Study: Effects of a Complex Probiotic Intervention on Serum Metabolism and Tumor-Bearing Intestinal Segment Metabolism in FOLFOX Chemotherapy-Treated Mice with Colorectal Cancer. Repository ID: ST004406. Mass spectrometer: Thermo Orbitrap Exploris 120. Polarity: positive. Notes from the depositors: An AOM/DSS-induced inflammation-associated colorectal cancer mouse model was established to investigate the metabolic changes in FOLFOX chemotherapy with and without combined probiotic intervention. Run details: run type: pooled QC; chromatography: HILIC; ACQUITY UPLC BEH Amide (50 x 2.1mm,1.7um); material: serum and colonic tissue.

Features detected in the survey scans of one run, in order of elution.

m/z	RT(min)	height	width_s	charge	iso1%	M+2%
880.582	0.56	2.3e6	3	1	43	-
86.951	0.56	2.0e6	7	-	-	-
90.178	0.56	2.0e6	3	-	-	-
848.654	0.56	1.8e6	3	-	-	-
214.253	0.56	1.8e6	3	-	-	-
840.587	0.56	1.7e6	3	-	-	-
846.638	0.56	1.4e6	3	-	-	-
231.134	0.56	9.5e5	5	-	-	-
842.601	0.56	9.0e5	3	-	-	-
88.076	0.56	7.9e5	6	-	-	-
650.439	0.56	6.9e5	4	-	-	-
117.102	0.56	6.3e5	3	-	-	-
560.327	0.56	5.9e5	3	-	-	-
115.050	0.56	5.3e5	3	-	-	-
87.055	0.56	5.2e5	3	-	-	-
278.232	0.56	5.1e5	3	-	-	-
676.455	0.56	3.6e5	4	-	-	-
88.290	0.57	3.1e6	3	-	-	-
780.589	0.57	2.9e6	3	1	45	-
788.557	0.57	2.5e6	3	-	-	-
221.113	0.57	1.7e6	3	-	-	-
85.287	0.57	1.7e6	3	-	-	-
88.066	0.57	1.7e6	3	-	-	-
87.063	0.57	1.5e6	4	-	-	-
88.401	0.57	1.5e6	3	-	-	-
87.842	0.57	1.4e6	3	-	-	-
850.668	0.57	1.3e6	3	1	48	-
250.093	0.57	1.3e6	3	-	-	-
872.554	0.57	1.1e6	3	1	59	-
90.957	0.57	1.1e6	3	-	-	-
88.177	0.57	8.2e5	3	-	-	-
800.554	0.57	7.3e5	4	-	-	-
453.210	0.57	6.3e5	5	-	-	-
93.069	0.57	5.9e5	3	-	-	-
604.353	0.57	4.5e5	4	-	-	-
460.311	0.57	3.8e5	4	-	-	-
778.574	0.58	3.6e6	4	1	47	-
772.526	0.58	3.3e6	4	1	56	-
764.558	0.58	2.3e6	3	1	55	-
824.613	0.58	2.1e6	3	1	45	-
92.845	0.58	1.9e6	3	-	-	-
846.540	0.58	1.7e6	3	1	45	-
360.362	0.58	1.7e6	3	1	31	-
90.290	0.58	1.6e6	3	-	-	-
92.510	0.58	1.6e6	3	-	-	-
564.358	0.58	1.5e6	6	1	28	-
92.958	0.58	1.0e6	3	-	-	-
541.262	0.58	8.9e5	2	-	-	-
83.394	0.58	8.3e5	4	-	-	-
92.621	0.58	8.0e5	3	-	-	-
497.235	0.58	7.5e5	3	-	-	-
762.542	0.58	6.8e5	4	1	68	-
93.182	0.58	6.3e5	3	-	-	-
83.282	0.58	4.5e5	5	-	-	-
83.506	0.58	4.0e5	4	-	-	-
89.731	0.59	2.1e6	4	-	-	-
828.550	0.59	2.0e6	3	1	48	-
738.542	0.59	1.4e6	5	1	42	-
85.399	0.59	1.3e6	3	-	-	-
844.524	0.59	1.2e6	3	1	54	-
80.503	0.59	1.0e6	3	-	-	-
83.170	0.59	9.8e5	5	-	-	-
746.512	0.59	9.4e5	6	1	48	-
823.600	0.59	6.3e5	3	-	-	-
85.511	0.59	5.7e5	4	-	-	-
80.615	0.59	4.4e5	5	-	-	-
585.287	0.59	4.2e5	6	-	-	-
89.395	0.59	4.2e5	3	-	-	-
195.644	0.59	3.7e5	5	-	-	-
83.618	0.59	3.1e5	5	-	-	-
144.065	0.59	3.1e5	5	-	-	-
84.397	0.60	1.6e6	3	-	-	-
740.558	0.60	1.1e6	6	-	-	-
741.561	0.60	8.7e5	3	-	-	-
173.092	0.60	7.2e5	5	-	-	-
86.729	0.60	6.5e5	5	-	-	-
88.510	0.60	3.8e5	4	-	-	-
90.402	0.60	2.8e5	6	-	-	-
91.054	0.61	2.9e6	4	-	-	-
790.535	0.61	2.8e6	7	1	55	-
91.056	0.61	1.1e6	4	-	-	-
212.237	0.61	8.8e5	3	-	-	-
722.512	0.61	7.7e5	7	1	50	-
87.624	0.61	7.3e5	7	-	-	-
338.260	0.61	6.8e5	3	-	-	-
318.315	0.61	5.4e5	4	-	-	-
749.617	0.61	4.9e5	7	-	-	-
76.075	0.61	4.3e5	3	-	-	-
87.736	0.61	3.5e5	7	-	-	-
81.395	0.62	2.5e6	3	-	-	-
87.512	0.62	2.5e6	6	-	-	-
822.537	0.62	2.1e6	5	-	-	-
824.554	0.62	2.1e6	4	1	41	26
87.288	0.62	2.0e6	6	-	-	-
728.558	0.62	1.5e6	7	1	46	-
800.613	0.62	1.1e6	5	1	51	24
778.533	0.62	1.0e6	7	1	75	-
795.570	0.62	8.6e5	5	-	-	-
788.522	0.62	7.3e5	5	1	55	-
85.395	0.62	4.5e5	7	-	-	-
696.494	0.62	2.8e5	5	-	-	-
82.509	0.62	2.8e5	4	-	-	-
792.551	0.63	3.6e6	7	1	54	-
798.538	0.63	3.6e6	7	1	41	17
284.331	0.63	2.9e6	5	1	23	-
716.558	0.63	2.7e6	8	1	57	-
700.526	0.63	1.6e6	7	1	42	-
748.578	0.63	1.5e6	9	-	-	-
608.383	0.63	1.3e6	7	1	36	-
184.073	0.63	1.3e6	10	-	-	-
84.733	0.63	1.2e6	7	-	-	-
82.957	0.63	1.1e6	9	-	-	-
730.571	0.63	9.0e5	11	1	54	-
84.062	0.63	8.5e5	7	-	-	-
714.542	0.63	6.5e5	5	-	-	-
82.733	0.63	6.4e5	7	-	-	-
346.310	0.63	5.4e5	3	-	-	-
392.351	0.63	5.0e5	3	-	-	-
83.068	0.63	4.7e5	8	-	-	-
82.953	0.63	4.3e5	8	-	-	-
189.644	0.63	3.4e5	7	-	-	-
190.148	0.63	3.3e5	6	-	-	-
82.844	0.63	3.2e5	5	-	-	-
782.058	0.63	2.9e5	6	-	-	-
698.509	0.63	2.7e5	6	-	-	-
84.947	0.63	2.7e5	7	-	-	-
702.542	0.64	2.3e6	8	1	40	-
370.368	0.64	1.3e6	4	1	28	-
704.558	0.64	1.1e6	8	-	-	-
414.336	0.64	8.4e5	5	-	-	-
276.268	0.64	5.1e5	5	-	-	-
79.842	0.64	4.5e5	9	-	-	-
762.502	0.64	4.1e5	7	-	-	-
629.315	0.64	3.6e5	6	-	-	-
204.105	0.64	2.8e5	7	-	-	-
366.336	0.66	2.2e6	5	-	-	-
81.619	0.66	2.1e6	3	-	-	-
770.509	0.66	1.3e6	11	1	51	-
256.300	0.66	1.3e6	5	-	-	-
390.336	0.66	9.5e5	4	-	-	-
340.320	0.67	1.8e6	5	1	21	-
652.412	0.67	1.2e6	7	1	30	-
84.081	0.67	8.3e5	5	-	-	-
729.525	0.67	6.7e5	9	-	-	-
674.510	0.67	6.0e5	6	1	47	-
168.113	0.67	5.8e5	7	-	-	-
302.305	0.67	5.7e5	7	-	-	-
318.279	0.68	1.7e6	5	1	31	-
184.206	0.68	1.1e6	5	-	-	-
738.506	0.68	1.0e6	9	1	35	-
749.584	0.68	4.5e5	7	-	-	-
770.061	0.68	3.8e5	7	-	-	-
184.056	0.68	3.4e5	3	-	-	-
328.321	0.68	2.7e5	5	-	-	-
717.365	0.68	2.5e5	5	-	-	-
720.588	0.69	2.1e6	9	1	40	-
228.268	0.69	1.9e6	7	1	16	-
314.305	0.69	5.4e5	5	-	-	-
285.289	0.69	3.8e5	5	-	-	-
338.305	0.69	3.2e5	4	-	-	-
736.433	0.69	3.2e5	6	-	-	-
454.389	0.69	2.4e5	9	-	-	-
692.558	0.70	2.7e6	7	1	42	11
81.619	0.70	2.5e6	5	-	-	-
81.507	0.70	2.0e6	9	-	-	-
728.521	0.70	1.5e6	9	-	-	-
690.543	0.70	1.3e6	7	1	34	-
78.505	0.70	1.2e6	8	-	-	-
696.438	0.70	1.2e6	7	1	30	-
168.065	0.70	1.1e6	13	-	-	-
81.731	0.70	1.1e6	8	-	-	-
714.506	0.70	7.2e5	9	1	40	-
81.171	0.70	6.2e5	8	-	-	-
348.326	0.70	5.5e5	7	-	-	-
758.062	0.70	4.1e5	5	-	-	-
399.246	0.70	3.4e5	5	-	-	-
664.527	0.70	3.3e5	7	-	-	-
780.457	0.70	3.3e5	7	-	-	-
80.062	0.70	3.1e5	6	-	-	-
676.528	0.70	2.9e5	8	-	-	-
78.281	0.70	2.7e5	7	-	-	-
81.842	0.70	2.6e5	6	-	-	-
312.289	0.70	2.4e5	4	-	-	-
826.596	0.71	7.3e5	7	1	46	-
78.616	0.71	5.1e5	7	-	-	-
702.506	0.71	5.0e5	7	1	36	-
752.520	0.71	3.4e5	8	-	-	-
269.160	0.71	3.0e5	8	-	-	-
816.578	0.71	3.0e5	8	-	-	-
429.376	0.71	2.8e5	12	-	-	-
381.263	0.71	2.5e5	9	-	-	-
631.194	0.71	2.5e5	11	-	-	-
79.838	0.71	2.4e5	7	-	-	-
678.506	0.72	1.7e6	8	1	41	-
692.521	0.72	1.3e6	8	1	47	-
180.086	0.72	8.0e5	7	-	-	-
740.461	0.72	6.4e5	7	-	-	-
379.248	0.72	5.5e5	8	-	-	-
790.573	0.72	4.2e5	4	-	-	-
302.171	0.72	4.0e5	7	-	-	-
